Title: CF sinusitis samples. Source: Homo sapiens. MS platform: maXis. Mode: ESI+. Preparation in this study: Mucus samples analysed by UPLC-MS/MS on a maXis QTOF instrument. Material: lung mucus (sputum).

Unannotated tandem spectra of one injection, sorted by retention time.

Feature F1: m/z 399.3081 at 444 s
[95.0831, 248]
[136.9309, 218]
[157.0151, 235]
[268.8717, 226]
[269.9105, 286]
[289.9087, 265]
[299.9052, 248]
[331.8931, 235]
[336.3750, 243]
[399.3084, 999]

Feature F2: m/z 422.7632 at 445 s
[124.9995, 388]
[220.9375, 683]
[240.9178, 519]
[282.1238, 460]
[332.8982, 401]
[351.3651, 421]
[360.8592, 493]
[367.2017, 999]
[375.1912, 381]
[389.2798, 447]

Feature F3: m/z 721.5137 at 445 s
[145.0978, 138]
[184.0746, 166]
[297.1577, 100]
[471.4024, 111]
[509.3228, 122]
[528.4714, 104]
[547.2703, 111]
[645.7674, 109]
[671.4105, 111]
[721.5132, 999]

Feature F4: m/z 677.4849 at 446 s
[436.1991, 109]
[447.7804, 120]
[465.3766, 96]
[466.3045, 120]
[492.4131, 128]
[513.2875, 109]
[579.2438, 122]
[579.3828, 118]
[584.8279, 102]
[677.4869, 999]

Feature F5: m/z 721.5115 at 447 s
[171.0983, 262]
[184.0730, 420]
[227.1094, 222]
[441.2598, 278]
[478.8422, 206]
[542.5085, 270]
[584.7701, 198]
[597.7392, 238]
[702.3178, 226]
[721.5152, 999]

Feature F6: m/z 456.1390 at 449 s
[104.1038, 419]
[247.1168, 349]
[312.1562, 376]
[320.8997, 365]
[327.9060, 483]
[399.0749, 687]
[417.0930, 999]
[419.0923, 489]
[433.1198, 473]
[435.1215, 483]

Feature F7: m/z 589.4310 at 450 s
[151.0723, 54]
[181.0293, 53]
[278.2893, 49]
[312.2477, 52]
[392.1949, 55]
[482.8173, 55]
[484.7964, 49]
[527.8220, 50]
[545.1400, 54]
[589.4323, 999]

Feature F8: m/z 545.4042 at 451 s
[107.9668, 51]
[132.0085, 53]
[213.1213, 55]
[214.0870, 63]
[322.9121, 65]
[347.2178, 67]
[356.8742, 53]
[424.4866, 65]
[463.8366, 51]
[545.4057, 999]

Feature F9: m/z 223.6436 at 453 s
[86.0071, 179]
[94.0148, 179]
[101.9508, 176]
[131.0022, 999]
[149.0133, 305]
[156.9428, 192]
[166.9430, 182]
[171.0280, 179]
[176.9827, 307]
[199.9969, 208]

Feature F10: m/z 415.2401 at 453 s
[295.1974, 716]
[296.1935, 178]
[306.0401, 138]
[313.2071, 999]
[314.2036, 305]
[324.8821, 155]
[331.2181, 706]
[363.2574, 159]
[372.7665, 161]
[373.2547, 153]

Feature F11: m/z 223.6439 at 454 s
[112.9895, 410]
[123.1175, 174]
[131.0017, 999]
[140.9541, 189]
[144.0019, 171]
[149.0120, 427]
[158.9688, 274]
[171.0359, 195]
[178.9440, 192]
[199.9969, 183]

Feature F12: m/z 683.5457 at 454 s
[193.0943, 97]
[353.2692, 999]
[354.2717, 243]
[355.2858, 76]
[356.2879, 128]
[522.8271, 72]
[534.7764, 75]
[579.1145, 76]
[641.0881, 107]
[642.0979, 91]

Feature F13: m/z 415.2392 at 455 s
[230.9284, 233]
[241.1217, 233]
[295.1990, 505]
[296.2010, 320]
[313.2063, 619]
[317.2260, 254]
[331.2190, 999]
[332.8510, 275]
[337.2017, 327]
[353.2291, 237]

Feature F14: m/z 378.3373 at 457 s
[179.0691, 531]
[263.8922, 492]
[292.9081, 492]
[293.1777, 999]
[294.9015, 780]
[300.9504, 460]
[312.1914, 484]
[312.8423, 546]
[312.9183, 679]
[331.2227, 515]

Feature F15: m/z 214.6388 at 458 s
[95.0870, 569]
[96.9278, 307]
[112.9879, 272]
[131.0030, 999]
[131.9742, 297]
[132.0016, 267]
[143.9947, 277]
[149.0131, 504]
[160.9750, 277]
[200.9457, 420]

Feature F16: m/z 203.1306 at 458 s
[93.0717, 91]
[95.0850, 111]
[98.9798, 115]
[109.1046, 242]
[112.9926, 168]
[129.9268, 95]
[131.0014, 999]
[135.0002, 113]
[149.0132, 258]
[167.0228, 118]

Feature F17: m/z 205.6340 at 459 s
[98.9749, 275]
[100.9902, 103]
[112.9909, 418]
[113.9897, 90]
[115.0269, 135]
[131.0015, 999]
[133.0073, 118]
[134.9978, 95]
[149.0135, 603]
[168.0300, 98]

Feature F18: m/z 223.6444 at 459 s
[95.0840, 113]
[98.9803, 104]
[100.9909, 136]
[109.1023, 129]
[112.9909, 266]
[113.1350, 61]
[131.0026, 999]
[149.0130, 219]
[158.9688, 99]
[209.0127, 58]

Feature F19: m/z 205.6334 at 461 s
[98.9763, 189]
[100.9962, 123]
[112.9934, 276]
[116.9818, 112]
[125.9872, 135]
[131.0037, 999]
[149.0141, 183]
[167.0253, 143]
[188.1157, 145]
[192.9505, 139]

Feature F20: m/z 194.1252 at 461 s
[95.0559, 351]
[95.0850, 351]
[112.9932, 252]
[118.9228, 187]
[121.0264, 247]
[130.9999, 999]
[149.0156, 555]
[150.1295, 335]
[152.9518, 176]
[172.9595, 351]

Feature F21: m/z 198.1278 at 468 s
[122.9533, 273]
[131.0039, 299]
[138.9516, 606]
[140.9609, 487]
[149.0609, 256]
[156.9634, 448]
[157.9692, 248]
[158.9683, 470]
[174.9741, 999]
[175.9713, 260]

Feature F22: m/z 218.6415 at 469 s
[98.9782, 248]
[112.9940, 399]
[131.0012, 999]
[149.0144, 399]
[159.9892, 176]
[164.9561, 190]
[174.9886, 219]
[197.1335, 190]
[200.9521, 180]
[217.1115, 187]

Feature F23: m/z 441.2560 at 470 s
[131.0020, 155]
[320.1963, 238]
[321.2117, 363]
[328.8797, 160]
[337.1237, 172]
[339.2208, 999]
[357.2285, 378]
[374.0279, 213]
[391.7773, 183]
[393.3980, 167]

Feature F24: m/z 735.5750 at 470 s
[184.0718, 213]
[243.9577, 141]
[376.3195, 146]
[379.2822, 999]
[380.2868, 356]
[381.2909, 138]
[407.8454, 141]
[460.8710, 141]
[492.1641, 191]
[602.2338, 156]

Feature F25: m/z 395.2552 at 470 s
[104.1079, 906]
[183.9382, 546]
[195.0990, 490]
[248.1471, 583]
[262.2686, 574]
[302.0632, 574]
[320.8840, 749]
[334.1759, 999]
[372.9586, 537]
[393.2480, 592]

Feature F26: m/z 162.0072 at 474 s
[95.0714, 369]
[101.9504, 446]
[134.0935, 383]
[134.9381, 475]
[135.1081, 999]
[138.0300, 361]
[145.0762, 425]
[146.0856, 482]
[148.1148, 425]
[149.1203, 446]

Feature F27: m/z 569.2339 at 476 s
[226.9541, 109]
[266.8978, 100]
[283.1175, 85]
[335.8897, 81]
[348.9147, 81]
[374.8443, 85]
[387.0527, 81]
[405.3613, 91]
[434.8700, 105]
[569.2333, 999]

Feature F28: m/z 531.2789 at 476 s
[119.0865, 999]
[120.0867, 191]
[132.9821, 166]
[133.0650, 186]
[187.1180, 158]
[263.1323, 262]
[385.2732, 158]
[388.8912, 155]
[410.8251, 184]
[469.3004, 153]

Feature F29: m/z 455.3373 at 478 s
[136.9313, 217]
[152.9568, 229]
[171.0098, 204]
[307.0297, 166]
[313.2015, 170]
[320.8626, 214]
[410.8735, 214]
[438.9426, 195]
[453.3130, 195]
[455.3371, 999]

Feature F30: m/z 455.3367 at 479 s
[119.0856, 84]
[155.0090, 88]
[189.0914, 91]
[326.0346, 89]
[337.2004, 81]
[343.8919, 112]
[351.1488, 96]
[368.2003, 82]
[371.2158, 84]
[455.3368, 999]

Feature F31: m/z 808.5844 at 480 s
[173.0825, 848]
[184.0741, 999]
[185.0763, 424]
[241.0784, 404]
[338.2794, 438]
[361.2790, 739]
[526.3188, 390]
[631.7142, 486]
[750.5042, 404]
[808.5797, 671]

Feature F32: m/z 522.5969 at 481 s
[129.9880, 110]
[133.1037, 106]
[136.9263, 110]
[147.1209, 130]
[194.9350, 108]
[212.0563, 130]
[227.1784, 114]
[327.2216, 110]
[376.8159, 128]
[522.6013, 999]

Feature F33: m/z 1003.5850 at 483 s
[226.9526, 84]
[363.1805, 97]
[363.2167, 76]
[366.1542, 97]
[367.1689, 106]
[367.2837, 153]
[659.2939, 999]
[659.7809, 74]
[660.2971, 313]
[661.3021, 181]

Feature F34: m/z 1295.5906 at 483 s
[559.8613, 111]
[659.2882, 999]
[660.3003, 450]
[661.2951, 145]
[668.5308, 105]
[678.3110, 102]
[1080.8136, 105]
[1162.0900, 96]
[1166.6195, 98]
[1176.6608, 118]

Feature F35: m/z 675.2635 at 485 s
[332.9200, 371]
[332.9454, 357]
[343.2648, 371]
[371.1659, 442]
[395.8571, 428]
[539.2500, 364]
[543.8072, 414]
[553.2600, 392]
[581.2505, 999]
[604.7419, 414]

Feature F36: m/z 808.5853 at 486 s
[107.9647, 261]
[184.0731, 999]
[398.8813, 241]
[399.2181, 261]
[446.8838, 290]
[506.3537, 270]
[553.2798, 280]
[749.5027, 430]
[752.5195, 285]
[808.5947, 391]

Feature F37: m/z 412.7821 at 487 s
[181.0587, 355]
[285.2210, 383]
[319.1916, 472]
[337.2040, 999]
[362.2253, 361]
[369.2704, 383]
[370.8861, 377]
[372.4246, 372]
[376.8777, 372]
[388.8855, 611]

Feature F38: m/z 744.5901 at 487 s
[124.1155, 149]
[184.0750, 999]
[185.0774, 151]
[226.9505, 130]
[329.0963, 130]
[413.2570, 159]
[605.5486, 192]
[641.7429, 138]
[657.7326, 135]
[699.0463, 149]

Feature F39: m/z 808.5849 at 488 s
[135.0094, 270]
[184.0745, 999]
[282.2742, 200]
[417.8211, 217]
[526.3462, 196]
[603.5256, 231]
[627.7238, 217]
[749.5249, 287]
[806.4420, 203]
[808.5862, 533]

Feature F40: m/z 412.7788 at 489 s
[123.0402, 343]
[135.1158, 302]
[194.9322, 317]
[258.0410, 307]
[301.9214, 354]
[319.2049, 463]
[337.2098, 999]
[339.2276, 323]
[357.2202, 302]
[388.8938, 359]

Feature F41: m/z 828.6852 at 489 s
[184.0746, 999]
[215.1804, 151]
[385.1834, 135]
[420.8981, 164]
[422.1812, 146]
[553.2611, 212]
[596.7925, 135]
[691.7147, 166]
[696.2603, 146]
[828.6790, 174]

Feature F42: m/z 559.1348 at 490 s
[104.1059, 407]
[256.9137, 323]
[278.9028, 284]
[281.1051, 274]
[323.2269, 309]
[436.8353, 269]
[459.2574, 304]
[474.2370, 294]
[496.8331, 264]
[559.1339, 999]

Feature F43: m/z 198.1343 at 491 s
[120.9410, 338]
[138.9513, 874]
[139.9540, 360]
[140.9590, 375]
[156.9609, 779]
[158.9692, 397]
[168.0867, 529]
[174.9714, 999]
[176.9820, 353]
[192.9920, 404]

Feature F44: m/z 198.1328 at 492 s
[97.9902, 377]
[103.0284, 508]
[114.0875, 426]
[138.9598, 598]
[156.9657, 508]
[160.1151, 663]
[172.1099, 483]
[174.9718, 385]
[175.9736, 581]
[176.9803, 999]

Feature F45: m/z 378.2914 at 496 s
[109.1005, 84]
[112.0284, 999]
[121.0342, 129]
[131.0022, 178]
[149.0126, 92]
[223.0510, 403]
[245.1598, 562]
[323.2268, 116]
[341.2380, 135]
[359.2493, 109]

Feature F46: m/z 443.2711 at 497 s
[131.0028, 86]
[137.0258, 91]
[178.0196, 131]
[323.2285, 567]
[324.2316, 194]
[341.1148, 85]
[341.2383, 999]
[342.2415, 118]
[343.2478, 98]
[359.2507, 559]

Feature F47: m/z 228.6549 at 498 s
[98.9755, 506]
[117.9568, 358]
[117.9978, 500]
[131.0009, 999]
[139.0021, 412]
[160.9245, 344]
[167.0408, 324]
[167.0665, 391]
[185.1061, 310]
[213.1242, 405]

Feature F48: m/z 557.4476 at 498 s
[112.0327, 67]
[245.1587, 207]
[378.2056, 79]
[378.2915, 999]
[378.7931, 489]
[379.2991, 315]
[379.7655, 58]
[379.8015, 60]
[465.3766, 61]
[555.2700, 71]

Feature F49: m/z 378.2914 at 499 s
[112.0278, 999]
[165.0583, 296]
[192.1248, 263]
[223.0486, 613]
[225.0596, 296]
[245.1664, 514]
[330.9185, 407]
[334.8728, 267]
[359.2542, 329]
[376.3254, 333]

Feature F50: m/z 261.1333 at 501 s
[98.9761, 158]
[100.9927, 101]
[112.9905, 471]
[123.1219, 109]
[131.0024, 999]
[132.0019, 86]
[149.0123, 642]
[151.0087, 95]
[167.0248, 145]
[236.9493, 86]

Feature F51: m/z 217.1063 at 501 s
[98.9749, 876]
[100.9922, 442]
[112.9911, 999]
[131.0004, 884]
[187.9738, 188]

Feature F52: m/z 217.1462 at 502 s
[98.9763, 151]
[100.9923, 367]
[109.1034, 185]
[121.0965, 172]
[131.0016, 999]
[144.0831, 195]
[149.0116, 454]
[167.0168, 158]
[190.1273, 219]

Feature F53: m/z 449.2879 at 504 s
[90.9773, 509]
[141.0651, 318]
[155.0090, 367]
[191.1908, 309]
[323.2258, 220]
[327.2157, 304]
[329.2500, 255]
[363.2411, 279]
[381.3024, 999]
[384.9256, 225]

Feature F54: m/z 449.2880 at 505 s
[90.9746, 196]
[218.1891, 186]
[329.2505, 235]
[341.2379, 321]
[345.2341, 238]
[381.3018, 999]
[382.2996, 305]
[403.2824, 283]
[447.2775, 254]
[449.2935, 186]

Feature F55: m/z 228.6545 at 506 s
[98.9723, 150]
[109.1030, 208]
[131.0022, 999]
[133.9984, 211]
[149.0120, 229]
[157.0999, 204]
[158.9713, 179]
[167.0206, 161]
[190.0368, 175]
[195.0767, 193]

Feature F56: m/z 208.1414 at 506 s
[98.9717, 377]
[101.9967, 476]
[112.9900, 753]
[116.9882, 323]
[120.0758, 254]
[125.9916, 261]
[128.9848, 438]
[131.0043, 999]
[143.9995, 254]
[149.0126, 461]

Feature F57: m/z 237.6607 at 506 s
[95.0869, 135]
[99.9767, 132]
[109.0992, 120]
[112.9911, 448]
[123.1162, 137]
[131.0021, 999]
[149.0116, 239]
[167.0241, 126]
[181.1597, 156]
[217.0470, 145]

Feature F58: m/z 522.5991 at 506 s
[194.9878, 49]
[265.1806, 53]
[302.8880, 51]
[341.2324, 66]
[348.9147, 51]
[360.2433, 55]
[361.2752, 50]
[369.2436, 57]
[378.2892, 51]
[522.5979, 999]

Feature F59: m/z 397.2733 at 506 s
[112.0263, 861]
[131.0021, 796]
[149.0092, 387]
[223.0504, 964]
[323.2290, 448]
[324.2283, 417]
[341.2404, 907]
[359.2476, 999]
[360.2568, 505]
[378.2660, 306]

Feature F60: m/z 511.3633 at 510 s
[198.9908, 139]
[226.9595, 131]
[302.9008, 139]
[326.8545, 141]
[351.0182, 136]
[373.1316, 133]
[383.2991, 170]
[409.2174, 149]
[447.8562, 152]
[511.3626, 999]

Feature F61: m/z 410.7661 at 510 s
[240.0474, 270]
[316.0750, 329]
[321.1336, 320]
[323.2484, 246]
[325.1584, 254]
[337.2110, 333]
[338.8616, 254]
[343.1974, 999]
[344.2011, 350]
[361.2111, 716]

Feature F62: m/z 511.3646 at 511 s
[180.1066, 123]
[198.9990, 152]
[200.9465, 108]
[241.9166, 108]
[306.9495, 123]
[334.9566, 123]
[381.3068, 121]
[410.2323, 110]
[465.2479, 121]
[511.3649, 999]

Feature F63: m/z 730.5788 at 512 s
[184.0723, 999]
[339.2944, 636]
[340.2948, 200]
[342.3141, 180]
[349.1898, 211]
[368.3455, 241]
[392.2955, 258]
[545.4539, 211]
[571.2629, 235]
[620.5244, 180]

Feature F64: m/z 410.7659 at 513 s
[124.1265, 302]
[165.9596, 191]
[184.0745, 312]
[323.2234, 187]
[337.2127, 283]
[340.2185, 286]
[343.1968, 999]
[344.2016, 348]
[361.2044, 358]
[379.2847, 220]

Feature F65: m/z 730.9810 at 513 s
[184.0740, 917]
[265.2583, 727]
[314.2802, 392]
[339.2954, 677]
[340.2957, 639]
[341.3170, 455]
[385.3592, 373]
[589.5565, 999]
[660.8549, 367]
[728.5188, 525]

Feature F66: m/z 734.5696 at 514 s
[183.0835, 83]
[184.0732, 999]
[185.0773, 131]
[339.2943, 89]
[340.2985, 153]
[381.3004, 126]
[443.8975, 85]
[524.8177, 78]
[575.7430, 83]
[663.4000, 93]

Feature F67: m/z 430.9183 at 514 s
[97.0650, 426]
[158.9655, 999]
[163.0293, 580]
[226.9475, 404]
[301.6828, 397]
[313.2085, 433]
[323.2234, 507]
[337.2077, 463]
[348.0156, 397]
[429.3223, 397]

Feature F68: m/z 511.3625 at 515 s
[158.9939, 130]
[175.0281, 139]
[326.8653, 109]
[349.8633, 118]
[359.2429, 113]
[421.8378, 116]
[493.5647, 137]
[509.2823, 111]
[509.3632, 113]
[511.3627, 999]

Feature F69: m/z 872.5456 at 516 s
[196.1094, 326]
[226.9505, 409]
[346.9694, 290]
[382.3412, 326]
[578.7602, 300]
[616.8167, 342]
[730.2267, 310]
[804.5541, 999]
[805.5657, 662]
[808.5571, 305]

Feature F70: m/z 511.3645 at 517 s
[209.0760, 132]
[223.0577, 135]
[258.8857, 144]
[295.1952, 115]
[325.9089, 120]
[341.2324, 175]
[354.0525, 173]
[418.8062, 187]
[465.2822, 142]
[511.3641, 999]

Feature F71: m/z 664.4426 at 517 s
[240.9178, 270]
[307.1469, 290]
[314.2414, 306]
[330.9040, 347]
[452.9330, 311]
[541.3132, 270]
[583.7888, 260]
[602.7516, 331]
[653.9763, 280]
[664.4465, 999]

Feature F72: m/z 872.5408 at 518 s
[381.2912, 437]
[413.2975, 506]
[467.2590, 381]
[505.3466, 444]
[551.8611, 375]
[606.7649, 389]
[608.7863, 395]
[631.7242, 375]
[745.4769, 666]
[804.5552, 999]

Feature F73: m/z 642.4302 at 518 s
[197.0805, 670]
[226.9524, 608]
[276.9364, 587]
[436.9226, 566]
[437.2763, 649]
[459.8505, 546]
[460.8497, 711]
[466.8461, 576]
[574.3494, 711]
[642.4330, 999]

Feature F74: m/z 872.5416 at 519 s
[184.0732, 496]
[362.9340, 421]
[507.9583, 408]
[598.2648, 408]
[638.2990, 442]
[745.4849, 686]
[746.4699, 591]
[804.5636, 999]
[805.5603, 985]
[870.5662, 428]

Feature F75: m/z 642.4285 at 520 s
[117.0873, 896]
[192.0835, 823]
[200.9578, 823]
[221.1328, 882]
[281.1385, 882]
[401.3364, 896]
[402.7969, 896]
[440.1484, 941]
[620.6285, 999]
[640.3991, 985]

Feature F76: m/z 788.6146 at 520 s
[175.9509, 47]
[184.0747, 999]
[185.0779, 130]
[226.9525, 87]
[267.9653, 51]
[467.8658, 49]
[605.5533, 49]
[625.8255, 46]
[643.6046, 46]
[786.6143, 158]

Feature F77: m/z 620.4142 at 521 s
[146.9785, 220]
[261.1642, 220]
[265.9622, 224]
[295.1883, 224]
[335.8970, 237]
[352.9486, 267]
[494.3432, 233]
[505.8344, 237]
[545.7117, 280]
[620.4108, 999]

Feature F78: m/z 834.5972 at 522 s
[184.0768, 805]
[207.9982, 338]
[264.2707, 358]
[361.2828, 343]
[385.2732, 323]
[476.4846, 398]
[492.4837, 999]
[634.3681, 452]
[748.9042, 298]
[776.6497, 323]

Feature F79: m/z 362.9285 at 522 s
[90.9792, 516]
[158.9645, 944]
[180.0639, 494]
[193.0833, 516]
[226.9517, 999]
[251.1722, 615]
[287.2851, 757]
[291.1163, 516]
[300.8986, 494]
[341.0009, 560]

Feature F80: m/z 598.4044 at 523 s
[226.9475, 162]
[239.0863, 152]
[263.1653, 177]
[265.1028, 202]
[339.2208, 162]
[496.8864, 165]
[506.9092, 196]
[557.1131, 193]
[587.8639, 162]
[598.4046, 999]

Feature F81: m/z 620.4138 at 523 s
[144.0783, 999]
[168.1641, 986]
[278.9005, 712]
[293.1266, 808]
[300.8952, 767]
[348.9045, 862]
[392.8692, 753]
[477.2191, 712]
[558.4072, 767]
[617.4298, 862]

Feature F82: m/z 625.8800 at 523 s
[227.0345, 496]
[264.2687, 999]
[301.2129, 496]
[336.9300, 551]
[353.9364, 464]
[491.8551, 512]
[502.5021, 503]
[520.5208, 559]
[616.3754, 895]
[618.4094, 503]

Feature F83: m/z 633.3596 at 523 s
[226.9512, 808]
[261.1063, 413]
[274.8934, 401]
[362.9293, 604]
[366.1538, 475]
[537.0662, 395]
[552.8434, 462]
[598.4011, 586]
[598.9341, 469]
[633.3567, 999]

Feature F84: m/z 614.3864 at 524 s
[138.0554, 622]
[168.0672, 999]
[186.0767, 428]
[204.0855, 773]
[205.0893, 341]
[264.2696, 464]
[366.1422, 383]
[502.4993, 362]
[520.5142, 769]
[521.5173, 507]

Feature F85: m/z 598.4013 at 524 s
[358.6736, 352]
[379.9167, 403]
[395.3109, 461]
[412.2179, 371]
[412.7919, 371]
[470.8711, 340]
[478.3390, 378]
[504.7965, 340]
[577.1908, 378]
[598.3989, 999]

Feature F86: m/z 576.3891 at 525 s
[166.0853, 164]
[226.9526, 269]
[235.0324, 139]
[288.9263, 151]
[326.9265, 154]
[398.7530, 156]
[545.8232, 169]
[569.3095, 149]
[573.4388, 142]
[576.3822, 999]

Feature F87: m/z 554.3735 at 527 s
[265.9687, 119]
[290.6784, 104]
[294.9012, 117]
[313.2261, 108]
[330.9040, 108]
[380.2660, 108]
[381.7305, 181]
[480.3415, 125]
[551.3750, 127]
[554.3728, 999]

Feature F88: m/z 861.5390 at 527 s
[184.0770, 246]
[262.2454, 333]
[518.4951, 895]
[519.5071, 447]
[666.4886, 259]
[725.5681, 999]
[726.5640, 642]
[727.5729, 296]
[792.5707, 272]
[842.6076, 377]

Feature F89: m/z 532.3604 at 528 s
[150.1002, 110]
[192.9395, 103]
[330.9194, 105]
[380.2758, 86]
[398.9000, 95]
[401.7631, 139]
[450.3276, 134]
[467.8529, 134]
[476.8366, 86]
[532.3611, 999]

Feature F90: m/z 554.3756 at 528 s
[135.0002, 313]
[166.0878, 335]
[226.9483, 292]
[236.9401, 404]
[371.3653, 303]
[378.6648, 372]
[433.8455, 367]
[542.4899, 260]
[551.3683, 313]
[554.3742, 999]

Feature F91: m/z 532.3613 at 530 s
[158.9625, 319]
[200.9554, 173]
[305.2225, 198]
[308.9052, 331]
[337.1967, 173]
[362.7634, 201]
[371.2579, 195]
[380.2737, 179]
[419.8821, 179]
[532.3636, 999]

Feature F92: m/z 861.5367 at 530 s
[192.0835, 190]
[262.2590, 181]
[502.4874, 242]
[518.4904, 371]
[541.7995, 196]
[667.4955, 242]
[725.5566, 999]
[726.5605, 391]
[727.5487, 202]
[735.6578, 187]

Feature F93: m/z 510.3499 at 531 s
[186.9546, 100]
[336.2728, 125]
[345.2736, 102]
[348.8887, 86]
[371.1582, 134]
[382.2634, 100]
[382.7694, 121]
[467.1386, 93]
[485.8399, 95]
[510.3463, 999]

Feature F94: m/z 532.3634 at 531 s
[211.1068, 289]
[254.1332, 251]
[262.9232, 259]
[319.9649, 238]
[325.8981, 302]
[329.2443, 285]
[371.2676, 769]
[380.2789, 493]
[397.2333, 493]
[532.3569, 999]

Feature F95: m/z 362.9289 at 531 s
[109.1050, 255]
[123.1175, 269]
[126.0698, 292]
[158.9629, 999]
[226.9484, 556]
[249.1482, 260]
[285.2882, 269]
[341.2361, 392]
[347.1177, 269]
[361.3546, 324]

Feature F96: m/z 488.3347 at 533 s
[218.9099, 127]
[251.1249, 136]
[308.9112, 242]
[322.3759, 127]
[336.2655, 157]
[340.7767, 163]
[359.2542, 131]
[367.2729, 140]
[376.9104, 127]
[488.3332, 999]

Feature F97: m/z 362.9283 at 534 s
[99.1169, 344]
[158.9640, 999]
[221.0943, 333]
[226.9505, 517]
[232.0670, 333]
[282.8731, 310]
[323.2234, 344]
[342.2368, 327]
[359.2505, 316]
[361.2714, 339]

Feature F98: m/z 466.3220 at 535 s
[108.0619, 214]
[158.9613, 210]
[195.1045, 222]
[200.9493, 183]
[265.9622, 218]
[329.2427, 365]
[337.1967, 198]
[414.7270, 218]
[443.2520, 190]
[466.3188, 999]

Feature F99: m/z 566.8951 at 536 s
[90.9773, 179]
[158.9648, 185]
[176.1172, 159]
[211.0981, 138]
[217.0675, 141]
[225.0745, 150]
[226.9535, 999]
[267.1287, 194]
[490.3599, 209]
[494.8167, 200]

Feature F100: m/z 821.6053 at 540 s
[186.0740, 246]
[197.9755, 264]
[482.8309, 229]
[594.8039, 277]
[629.8897, 246]
[695.4406, 234]
[754.5791, 264]
[756.3679, 246]
[782.5845, 238]
[821.5981, 999]
